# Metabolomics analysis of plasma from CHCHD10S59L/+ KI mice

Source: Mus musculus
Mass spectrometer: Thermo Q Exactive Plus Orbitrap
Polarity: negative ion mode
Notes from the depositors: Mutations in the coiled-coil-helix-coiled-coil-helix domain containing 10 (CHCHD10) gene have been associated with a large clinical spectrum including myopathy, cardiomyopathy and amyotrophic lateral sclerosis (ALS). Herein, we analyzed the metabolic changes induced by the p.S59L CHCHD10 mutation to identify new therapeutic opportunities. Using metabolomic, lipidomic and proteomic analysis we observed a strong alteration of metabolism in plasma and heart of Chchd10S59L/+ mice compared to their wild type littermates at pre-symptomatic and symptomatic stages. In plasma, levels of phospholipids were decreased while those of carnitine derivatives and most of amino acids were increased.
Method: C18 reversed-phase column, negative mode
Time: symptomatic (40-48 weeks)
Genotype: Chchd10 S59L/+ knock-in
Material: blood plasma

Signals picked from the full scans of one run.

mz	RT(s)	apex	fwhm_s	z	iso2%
188.056	106	1.6e6	5	1	-
243.062	112	5.1e6	5	1	1
289.068	112	9.3e5	5	-	-
87.007	113	1.0e6	23	-	-
227.905	115	2.6e6	5	1	64
103.039	115	1.2e7	4	-	-
247.963	116	2.6e6	5	1	2
253.919	116	3.0e6	5	-	-
611.145	121	3.8e6	7	1	-
709.113	122	1.1e6	6	1	16
130.050	122	1.1e6	5	-	-
253.919	124	1.3e6	5	-	-
247.963	124	9.2e5	5	-	-
401.051	130	1.6e6	6	1	2
213.887	130	1.3e6	47	-	-
303.084	130	2.3e6	6	-	-
241.883	131	5.8e6	51	-	-
134.894	131	2.0e6	31	-	-
196.885	131	1.6e6	22	-	-
259.840	131	9.7e5	11	-	-
96.959	133	1.5e8	45	-	-
98.955	133	8.0e6	43	-	-
194.927	133	9.5e5	25	-	-
98.963	134	1.4e6	42	-	-
247.839	135	2.4e6	31	-	-
161.045	135	1.4e6	11	1	-
68.994	135	1.7e6	17	-	-
97.958	138	1.4e6	41	-	-
96.968	139	1.1e6	8	-	-
103.039	140	4.0e6	9	-	-
96.968	149	1.1e6	12	-	-
195.810	154	2.0e6	36	-	-
197.808	156	2.6e6	35	-	-
199.805	162	1.2e6	35	-	-
173.008	172	1.1e6	12	-	-
188.002	176	1.3e6	7	-	-
131.034	177	2.5e6	5	1	-
207.836	189	9.9e5	50	-	-
205.839	192	9.8e5	52	-	-
172.829	203	9.1e5	192	-	-
164.071	203	1.0e7	6	1	-
168.836	203	1.1e6	197	-	-
308.995	204	1.1e6	6	-	-
170.833	205	1.7e6	197	-	-
198.936	215	1.0e6	169	-	-
207.931	215	3.2e6	377	-	-
235.926	261	4.3e6	416	-	-
144.066	269	1.6e6	6	1	-
75.007	285	8.9e5	423	-	-
309.110	295	1.1e6	3	1	2
241.083	309	2.5e6	3	1	1
287.089	309	2.1e6	3	1	2
348.006	317	1.5e6	4	-	-
134.894	317	1.2e6	14	-	-
203.082	317	3.3e7	4	1	1
271.071	317	3.5e6	4	1	1
407.173	317	1.6e6	2	1	3
429.155	317	1.1e6	3	1	4
204.981	321	2.8e6	6	1	4
168.836	321	1.1e6	125	-	-
170.833	324	1.7e6	120	-	-
301.057	324	1.8e6	4	1	2
117.055	326	5.9e6	8	1	-
195.114	335	1.1e6	4	1	-
225.088	339	1.2e6	5	1	-
218.103	340	1.6e7	3	1	1
145.050	344	6.7e6	54	1	-
357.083	344	4.0e6	3	1	3
115.039	354	4.7e6	10	-	-
181.050	362	9.0e6	4	1	1
190.054	387	2.7e6	4	1	4
259.130	390	3.0e6	3	1	1
222.077	390	9.8e5	4	1	-
158.081	395	4.0e6	4	1	1
138.055	406	1.4e6	3	1	-
371.099	411	1.1e6	4	1	4
121.028	414	5.9e6	4	1	-
293.115	416	1.5e6	3	1	-
206.046	420	9.6e5	3	-	-
188.986	422	8.8e6	10	1	1
178.050	426	6.1e7	4	1	-
134.060	426	3.9e6	4	1	-
215.868	426	9.0e5	155	-	-
246.039	427	4.7e6	4	1	1
261.008	431	4.5e6	6	1	4
172.097	438	1.1e6	4	-	-
230.997	448	2.3e6	7	1	4
159.065	453	6.1e6	14	1	1
192.066	466	4.4e6	4	1	-
230.997	467	9.7e5	7	1	5
172.991	474	1.7e7	9	-	-
173.994	475	1.1e6	9	-	-
131.070	480	3.9e6	8	1	-
190.051	481	9.1e5	4	1	-
249.088	489	1.2e6	3	1	-
212.002	489	1.7e7	9	1	4
172.097	502	1.6e6	4	1	-
818.855	507	2.3e6	3	2	-
172.097	513	1.0e7	4	1	1
130.086	513	1.3e6	3	1	-
240.085	513	1.2e6	3	1	-
186.113	518	4.0e7	3	1	-
254.101	518	3.8e6	3	1	-
204.066	518	3.2e6	6	1	-
144.045	522	2.1e6	3	-	-
221.947	525	2.2e6	199	1	-
172.097	525	1.1e6	4	1	-
129.055	529	1.4e7	6	1	1
245.013	529	4.0e6	5	1	5
247.119	529	1.8e6	4	1	-
197.043	529	1.7e6	6	1	-
245.093	530	6.5e6	3	1	1
206.082	530	5.9e6	4	1	1
201.113	531	2.4e6	3	1	-
173.081	534	1.1e8	5	1	1
195.064	534	1.7e7	6	1	1
111.080	534	4.0e6	5	1	-
369.154	534	1.5e6	4	1	-
359.126	535	2.3e6	3	1	3
391.136	535	1.1e6	4	1	-
263.052	535	2.6e6	7	1	-
257.035	535	1.6e6	6	-	-
318.005	535	9.7e5	6	-	-
172.097	535	1.8e6	4	-	-
206.082	537	3.1e6	4	1	-
202.108	540	1.0e6	4	-	-
157.086	541	3.7e6	6	1	-
129.055	545	1.6e7	6	1	1
197.043	545	2.3e6	5	1	-
171.066	546	2.6e6	5	1	-
127.075	547	9.3e5	5	1	-
347.135	550	9.4e5	4	1	5
204.066	551	3.9e6	3	1	-
236.093	552	1.0e6	3	1	-
257.103	556	9.2e5	5	-	-
186.113	558	1.1e6	5	1	-
263.091	561	1.0e6	4	1	-
241.108	561	5.4e6	4	1	1
214.145	562	1.2e6	4	1	-
417.120	562	9.0e5	3	1	-
217.108	563	3.6e6	5	1	-
200.129	568	2.1e6	4	1	-
261.135	570	2.6e6	4	1	1
242.944	573	1.3e6	44	-	-
243.124	574	1.8e6	5	1	-
261.038	577	9.8e5	3	1	-
193.050	577	3.3e6	3	1	-
99.925	579	1.5e6	159	-	-
224.129	581	1.7e6	4	-	-
187.097	581	3.0e8	4	1	1
209.079	581	4.1e7	5	1	1
125.096	581	1.1e7	4	1	-
419.167	581	4.9e6	4	1	-
231.124	581	1.8e6	4	1	-
339.038	581	1.1e6	6	-	-
428.114	581	1.0e6	3	1	-
309.005	581	1.0e6	5	1	-
397.185	582	7.8e6	3	1	3
271.051	582	2.7e6	5	1	-
413.149	582	1.6e6	3	-	-
160.040	582	1.4e6	3	-	-
332.021	582	1.1e6	5	1	-
225.053	582	1.1e6	5	-	-
441.149	582	1.6e6	4	1	-
435.131	583	1.2e6	3	-	-
277.067	583	4.7e6	6	1	-
345.055	584	1.1e6	6	1	-
187.007	586	1.0e6	7	1	8
145.086	587	1.3e6	11	1	-
172.105	588	1.8e6	4	1	-
271.117	588	9.5e5	4	1	-
255.124	588	9.9e5	4	1	-
171.102	589	2.0e7	4	-	-
239.090	589	2.1e6	4	-	-
203.129	589	9.9e5	4	1	-
268.156	589	9.8e5	3	1	-
153.018	589	2.6e6	13	-	-
243.124	591	4.2e6	4	1	1
359.126	592	1.4e6	3	1	4
228.160	597	2.2e6	4	1	-
185.081	598	2.2e6	3	1	-
255.114	598	1.5e6	3	1	-
253.070	598	9.9e5	3	1	-
214.145	604	7.2e6	4	1	1
259.119	604	2.0e6	3	1	-
159.102	605	1.5e6	5	1	-
360.240	610	1.5e6	4	1	-
269.140	613	3.0e6	4	1	1
273.135	616	1.3e6	4	1	-
201.113	617	4.8e7	3	1	1
223.095	617	1.0e7	3	1	1
226.145	617	9.4e5	3	1	-
313.120	617	9.0e5	3	1	-
291.083	617	2.2e6	3	1	2
231.124	618	1.1e6	8	-	-
269.140	621	3.0e6	4	1	2
185.118	624	1.4e6	4	1	-
187.134	627	3.2e6	3	-	-
245.140	627	9.7e5	4	1	-
200.129	627	1.5e6	3	1	-
